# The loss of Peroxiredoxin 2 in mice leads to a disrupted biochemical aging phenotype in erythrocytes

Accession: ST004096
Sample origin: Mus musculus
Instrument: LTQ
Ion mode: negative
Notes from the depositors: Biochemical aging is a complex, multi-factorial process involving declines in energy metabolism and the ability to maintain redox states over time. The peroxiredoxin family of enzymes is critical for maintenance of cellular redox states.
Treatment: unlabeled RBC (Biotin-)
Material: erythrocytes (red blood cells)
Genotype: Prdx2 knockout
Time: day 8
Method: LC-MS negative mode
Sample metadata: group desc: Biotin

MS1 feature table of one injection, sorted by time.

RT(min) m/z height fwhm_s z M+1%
4.22 373.7 2.3e3 3 - -
4.22 338.8 2.3e3 3 - -
4.22 501.7 2.0e3 6 - -
4.22 464.6 1.5e3 4 - -
4.22 328.0 1.5e3 5 - -
4.23 372.0 2.3e3 5 - -
4.23 234.1 2.0e3 24 - -
4.23 308.5 1.8e3 5 - -
4.23 434.2 1.5e3 3 - -
4.23 500.7 1.5e3 8 - -
4.23 656.0 1.5e3 4 - -
4.23 538.6 1.4e3 3 - -
4.24 358.0 2.1e3 3 - -
4.24 415.6 1.8e3 2 - -
4.24 441.5 1.7e3 5 - -
4.24 429.4 1.6e3 6 - -
4.24 478.1 1.4e3 11 - -
4.25 414.2 2.4e3 5 - -
4.25 363.2 2.1e3 7 - -
4.25 412.3 1.7e3 5 - -
4.25 651.5 1.4e3 5 - -
4.25 273.0 2.3e3 2 - -
4.25 484.1 1.8e3 5 - -
4.25 358.8 1.7e3 7 - -
4.25 482.4 1.6e3 3 - -
4.25 569.9 1.4e3 7 1 53
4.26 550.6 1.8e3 5 - -
4.26 274.4 1.4e3 3 - -
4.26 331.3 1.4e3 4 - -
4.27 387.7 2.5e3 2 - -
4.27 342.6 2.4e3 10 - -
4.27 371.2 2.3e3 3 - -
4.27 492.4 2.0e3 5 - -
4.27 357.4 1.6e3 3 - -
4.27 496.4 1.5e3 4 - -
4.28 430.8 2.0e3 4 - -
4.28 435.5 1.9e3 4 - -
4.28 348.6 1.8e3 5 - -
4.28 353.4 1.6e3 14 - -
4.28 526.5 1.6e3 3 - -
4.28 471.5 1.6e3 4 - -
4.28 155.2 9.2e3 4 - -
4.28 636.1 2.3e3 3 - -
4.28 502.6 2.0e3 6 - -
4.28 374.6 1.8e3 9 - -
4.28 454.7 1.8e3 2 - -
4.28 670.3 1.7e3 3 - -
4.28 439.5 1.7e3 5 - -
4.28 584.5 1.5e3 4 - -
4.28 436.1 1.5e3 4 - -
4.29 399.5 2.2e3 5 - -
4.29 294.2 1.7e3 3 - -
4.29 450.8 1.7e3 3 - -
4.29 559.8 1.6e3 6 - -
4.29 517.7 1.5e3 5 - -
4.29 458.8 1.4e3 4 - -
4.30 372.7 4.3e3 15 - -
4.30 480.5 2.1e3 2 - -
4.30 417.1 2.0e3 4 - -
4.30 460.7 1.8e3 9 - -
4.30 493.8 1.8e3 2 - -
4.30 412.9 1.4e3 6 - -
4.30 508.3 1.4e3 5 1 40
4.30 624.0 1.4e3 6 - -
4.31 195.1 6.3e3 3 - -
4.31 373.6 3.3e3 3 - -
4.31 286.5 2.6e3 5 - -
4.31 324.6 2.3e3 5 - -
4.31 396.3 2.2e3 4 - -
4.31 377.9 1.8e3 4 - -
4.31 516.6 1.8e3 2 - -
4.31 423.6 1.4e3 11 - -
4.31 416.2 3.8e3 2 - -
4.31 326.4 3.1e3 5 - -
4.31 381.4 1.7e3 4 - -
4.31 388.1 1.6e3 4 - -
4.31 404.2 1.6e3 2 - -
4.31 351.6 1.4e3 3 - -
4.31 487.2 1.4e3 3 - -
4.32 418.5 3.9e3 7 1 28
4.32 412.4 2.4e3 2 - -
4.32 476.4 2.4e3 4 - -
4.32 458.1 2.3e3 2 - -
4.32 369.1 2.0e3 4 - -
4.32 685.9 1.7e3 3 - -
4.32 325.5 1.7e3 4 - -
4.32 322.9 1.6e3 3 - -
4.32 425.4 1.6e3 3 - -
4.33 398.6 3.1e3 8 - -
4.33 345.1 3.0e3 6 - -
4.33 462.1 2.7e3 5 - -
4.33 524.3 2.0e3 4 - -
4.33 477.3 1.7e3 6 - -
4.33 500.5 1.4e3 9 - -
4.34 111.2 4.1e3 4 - -
4.34 328.4 3.7e3 19 - -
4.34 335.6 1.6e3 5 - -
4.34 944.3 6.0e3 2 - -
4.34 507.0 1.9e3 7 - -
4.34 344.5 1.7e3 7 - -
4.34 538.1 1.4e3 2 - -
4.34 509.7 1.4e3 1 - -
4.35 261.2 6.4e3 4 - -
4.35 555.8 2.5e3 5 1 30
4.35 324.0 2.2e3 4 - -
4.36 534.3 1.2e4 2 1 29
4.36 219.2 6.1e3 4 - -
4.36 617.7 5.4e3 3 - -
4.36 618.8 4.1e3 2 - -
4.36 372.8 3.1e3 5 - -
4.36 248.2 2.8e3 2 - -
4.36 340.8 2.4e3 3 - -
4.37 274.2 1.8e3 7 - -
4.37 247.0 2.1e3 3 - -
4.37 396.0 2.1e3 6 - -
4.37 409.6 1.9e3 4 - -
4.37 517.9 1.4e3 8 - -
4.38 320.6 9.9e3 3 1 17
4.38 316.6 5.3e3 8 - -
4.38 641.2 2.7e3 3 - -
4.38 272.3 2.6e3 6 - -
4.38 321.4 2.0e3 3 - -
4.38 371.0 1.9e3 7 - -
4.38 354.6 1.9e3 8 - -
4.38 416.6 1.6e3 4 - -
4.39 447.1 2.1e3 2 - -
4.40 250.8 9.0e3 11 - -
4.40 327.1 4.2e3 3 - -
4.40 374.9 3.6e3 3 1 35
4.40 446.3 2.6e3 2 - -
4.40 343.7 2.3e3 4 - -
4.40 358.6 2.0e3 2 - -
4.40 443.4 1.9e3 3 - -
4.40 460.7 1.5e3 3 - -
4.40 301.8 1.4e3 3 - -
4.40 385.9 1.4e3 5 - -
4.40 374.2 1.7e3 6 - -
4.40 451.2 1.6e3 10 - -
4.40 673.3 1.5e3 4 - -
4.41 228.3 6.3e3 10 - -
4.41 286.8 2.8e3 3 - -
4.41 110.2 2.4e3 5 - -
4.41 419.4 2.3e3 3 - -
4.41 436.6 2.3e3 5 - -
4.41 378.0 1.8e3 3 - -
4.41 484.2 1.6e3 5 - -
4.41 379.2 1.6e3 5 - -
4.41 404.9 1.5e3 2 - -
4.41 469.3 1.4e3 3 - -
4.42 210.2 3.0e3 11 - -
4.42 314.3 2.3e3 3 - -
4.42 250.2 1.7e3 2 - -
4.42 380.7 1.5e3 5 - -
4.43 206.2 7.0e3 2 - -
4.43 440.5 4.0e3 5 1 36
4.43 524.3 2.3e3 5 - -
4.43 266.6 1.5e3 3 - -
4.43 455.3 1.5e3 3 - -
4.43 482.1 1.4e3 4 - -
4.43 326.4 2.9e3 9 - -
4.43 528.2 2.4e3 9 - -
4.43 479.6 1.7e3 3 - -
4.43 471.7 1.5e3 4 - -
4.43 489.1 1.5e3 4 - -
4.43 613.4 1.4e3 5 - -
4.44 235.1 2.4e3 9 - -
4.44 263.2 1.6e3 5 - -
4.44 454.2 1.5e3 2 - -
4.45 431.9 5.9e3 3 1 38
4.45 472.2 2.3e3 4 - -
4.45 335.4 2.2e3 7 - -
4.45 302.2 1.8e3 10 - -
4.46 361.9 1.3e4 2 1 25
4.46 239.1 1.2e4 2 1 18
4.46 262.3 4.7e3 3 - -
4.46 515.4 3.4e3 2 - -
4.46 537.7 3.1e3 3 1 34
4.46 286.2 2.5e3 3 - -
4.46 718.7 2.0e3 7 - -
4.46 400.2 1.9e3 2 - -
4.46 705.3 1.4e3 2 - -
4.46 344.9 3.4e3 3 - -
4.46 357.6 2.3e3 3 - -
4.46 332.4 1.9e3 8 - -
4.47 122.3 1.1e4 3 - -
4.47 300.9 3.6e3 4 - -
4.47 372.3 2.6e3 3 - -
4.47 140.3 2.4e3 24 - -
4.47 387.8 1.7e3 2 - -
4.48 340.4 2.4e3 9 - -
4.48 481.9 2.0e3 2 - -
4.48 354.3 1.6e3 3 - -
4.49 373.1 4.6e3 8 - -
4.49 350.7 2.2e3 8 - -
4.49 453.6 2.1e3 6 1 43
4.49 382.5 1.8e3 3 - -
4.49 597.5 1.8e3 4 - -
4.49 478.2 1.6e3 3 - -
4.49 602.2 1.4e3 5 - -
4.49 413.1 1.4e3 4 - -
4.49 250.6 7.3e3 4 - -
4.49 711.8 2.1e3 3 - -
4.49 378.4 1.9e3 4 - -
4.49 305.4 1.8e3 4 - -
4.49 363.2 1.5e3 5 - -
4.50 417.0 3.1e3 6 - -
4.50 249.2 2.8e3 8 - -
4.50 670.0 2.4e3 5 - -
4.50 412.7 2.2e3 2 - -
4.50 327.5 2.1e3 3 - -
4.50 266.6 2.1e3 3 - -
4.50 380.6 2.0e3 1 - -
4.50 359.0 2.0e3 4 - -
4.50 479.2 1.8e3 4 - -
4.50 435.1 1.8e3 5 - -
4.50 322.9 1.8e3 9 - -
4.50 484.1 1.7e3 5 - -
4.50 399.5 1.6e3 4 - -
4.50 405.0 1.6e3 3 - -
4.50 477.3 1.6e3 3 - -
4.50 534.9 1.5e3 5 - -
4.50 480.4 1.4e3 4 - -
4.51 365.3 2.6e3 2 - -
4.51 416.0 2.3e3 4 - -
4.51 525.3 2.0e3 3 - -
4.51 308.5 1.6e3 2 - -
4.51 402.9 1.6e3 4 - -
4.51 574.4 1.5e3 4 - -
4.51 397.6 1.5e3 9 - -
4.52 293.2 5.9e3 3 - -
4.52 242.4 5.6e3 11 - -
4.52 296.4 2.7e3 13 - -
4.52 658.2 2.1e3 4 - -
4.52 489.7 2.0e3 5 - -
4.52 324.4 1.8e3 3 - -
4.52 419.6 1.5e3 9 - -
4.52 343.0 3.4e3 9 - -
4.52 392.9 2.3e3 7 - -
4.52 568.1 2.1e3 5 - -
4.52 474.8 1.6e3 11 - -
4.52 439.3 1.5e3 4 - -
4.52 539.8 1.5e3 3 - -
4.53 457.1 1.2e4 2 1 42
4.53 396.7 2.3e3 7 - -
4.53 344.6 2.3e3 5 - -
4.53 484.9 1.8e3 4 - -
4.53 384.6 1.8e3 12 - -
4.53 646.3 1.7e3 4 - -
4.53 688.4 1.7e3 4 - -
4.53 552.2 1.5e3 5 - -
4.54 311.2 1.0e4 3 - -
4.54 341.3 3.3e3 2 - -
4.54 344.2 2.9e3 6 - -
4.54 329.7 2.7e3 4 - -
4.54 416.8 2.1e3 8 - -
4.54 386.2 2.0e3 4 - -
4.54 321.7 1.6e3 4 - -
4.54 528.9 1.6e3 8 - -
4.54 617.2 1.6e3 2 - -
4.54 542.7 1.6e3 3 - -
4.54 433.7 1.5e3 6 - -
4.54 450.5 1.5e3 8 - -
4.54 403.3 1.4e3 3 - -
4.54 347.0 1.4e3 5 - -
4.54 513.4 1.4e3 6 - -
4.55 228.3 7.1e3 9 - -
4.55 578.0 3.6e3 6 - -
4.55 286.6 3.3e3 6 - -
4.55 371.8 2.6e3 7 - -
4.55 374.6 2.2e3 13 - -
4.55 586.4 2.1e3 3 - -
4.55 258.3 1.9e3 13 - -
4.55 473.2 1.9e3 4 - -
4.55 410.6 1.7e3 8 - -
4.55 427.9 1.7e3 4 - -
4.55 616.2 1.6e3 6 - -
4.55 634.5 1.5e3 4 - -
4.56 174.3 1.4e4 2 - -
4.56 252.2 3.0e3 3 - -
4.56 387.3 2.5e3 4 - -
4.56 332.8 2.3e3 5 - -
4.56 455.6 2.0e3 4 - -
4.56 474.2 2.0e3 6 - -
4.56 393.8 1.6e3 8 - -
4.56 540.3 1.5e3 4 - -
4.56 580.1 1.5e3 4 - -
4.56 366.4 1.5e3 12 - -
4.56 613.5 1.5e3 5 - -
4.56 430.7 1.4e3 5 - -
4.56 300.5 2.8e3 9 - -
4.56 407.3 1.8e3 3 - -
4.56 446.5 1.7e3 5 - -
4.56 465.8 1.7e3 7 - -
4.56 471.8 1.6e3 6 - -
4.56 485.5 1.5e3 7 - -
4.56 304.4 1.5e3 9 - -
4.56 351.6 1.4e3 5 - -
4.56 234.2 1.4e3 8 - -
4.57 456.5 2.8e3 4 - -
4.57 378.6 2.3e3 10 - -
4.57 518.8 2.0e3 4 - -
4.57 406.5 1.8e3 6 - -
4.57 549.4 1.6e3 5 - -
4.57 704.4 1.6e3 6 - -
4.57 710.6 1.5e3 3 - -
4.57 501.5 1.4e3 3 - -
4.58 144.3 9.9e3 25 - -
4.58 400.8 4.3e3 23 1 42
4.58 418.9 2.8e3 3 - -
4.58 328.0 2.3e3 3 - -
4.58 476.2 2.0e3 5 - -
4.58 370.4 1.9e3 5 - -
4.58 424.6 1.7e3 6 - -
4.58 374.1 1.7e3 2 - -
4.58 461.3 1.4e3 7 - -
4.59 496.2 2.1e3 2 - -
4.59 434.4 1.9e3 4 - -
4.59 466.6 1.6e3 2 - -
4.59 572.1 1.5e3 4 - -
4.59 506.0 1.5e3 4 - -
4.59 474.8 1.5e3 2 - -
4.59 673.2 3.7e3 3 1 35
4.59 216.3 2.4e3 9 - -
4.59 490.5 2.2e3 4 - -
4.59 436.0 2.2e3 3 - -
4.59 591.1 1.9e3 3 - -
4.59 476.8 1.8e3 6 - -
4.59 434.8 1.6e3 6 - -
4.59 516.7 1.5e3 9 - -
4.59 360.6 1.5e3 6 - -
4.59 560.6 1.5e3 5 - -
4.60 343.5 3.7e3 7 - -
4.60 310.3 2.8e3 2 - -
4.60 321.3 2.6e3 3 - -
4.60 401.6 2.3e3 4 - -
4.60 385.6 2.0e3 3 - -
4.60 590.2 1.8e3 4 - -
4.60 404.7 1.7e3 5 - -
4.60 415.6 1.6e3 5 - -
4.60 485.0 1.5e3 4 - -
4.60 438.5 1.4e3 4 - -
4.60 492.6 1.4e3 14 - -
4.61 242.3 4.2e3 6 - -
4.61 384.8 2.7e3 3 - -
4.61 356.1 2.6e3 6 - -
4.61 502.4 2.6e3 7 - -
4.61 332.2 1.7e3 4 - -
4.61 467.6 1.6e3 3 - -
4.61 672.3 1.6e3 7 - -
4.61 669.5 1.5e3 4 - -
4.61 517.4 1.5e3 6 - -
4.61 328.3 4.3e3 5 - -
4.61 396.5 2.6e3 5 - -
4.61 342.5 2.6e3 3 - -
4.61 859.0 2.1e3 3 1 59
4.61 506.9 2.0e3 3 - -
4.61 409.4 1.8e3 7 - -
4.62 250.2 3.8e3 7 - -
4.62 286.7 2.9e3 4 - -
4.62 327.3 2.8e3 4 - -
4.62 414.8 2.6e3 6 - -
4.62 432.8 2.3e3 4 - -
4.62 345.1 2.3e3 8 - -
4.62 462.5 2.1e3 10 - -
4.62 405.2 1.7e3 5 - -
4.62 509.9 1.7e3 5 - -
4.62 323.3 1.6e3 4 - -
4.62 472.9 1.6e3 7 - -
4.62 457.7 1.5e3 3 - -
4.62 336.4 1.4e3 3 - -
4.63 687.7 2.4e3 3 - -
4.63 413.6 2.0e3 6 - -
4.63 322.5 1.9e3 9 - -
4.63 452.1 1.7e3 4 - -
4.63 562.5 1.5e3 4 - -
4.63 609.4 1.4e3 4 - -
4.64 566.5 2.0e3 3 - -
4.64 479.5 2.0e3 6 - -
4.64 402.9 1.8e3 7 - -
4.64 610.7 1.8e3 2 - -
4.64 355.0 1.7e3 13 - -
4.64 650.4 1.4e3 9 - -
4.64 717.7 1.4e3 8 - -
4.64 376.9 7.3e3 2 - -
4.64 329.1 6.7e3 5 - -
4.64 272.4 3.7e3 4 - -
4.64 386.8 2.6e3 4 - -
4.64 388.8 1.9e3 4 - -
4.64 448.9 1.9e3 4 - -
4.64 527.2 1.8e3 5 - -
4.64 459.9 1.7e3 3 - -
4.64 337.9 1.6e3 3 - -
4.64 586.8 1.6e3 2 - -
4.65 267.3 4.5e3 13 - -
4.65 354.4 2.2e3 6 - -
4.65 422.8 2.0e3 7 - -
4.65 477.5 1.9e3 5 - -
4.65 587.8 1.8e3 4 - -
4.65 532.8 1.8e3 4 - -
4.65 689.3 1.7e3 13 - -
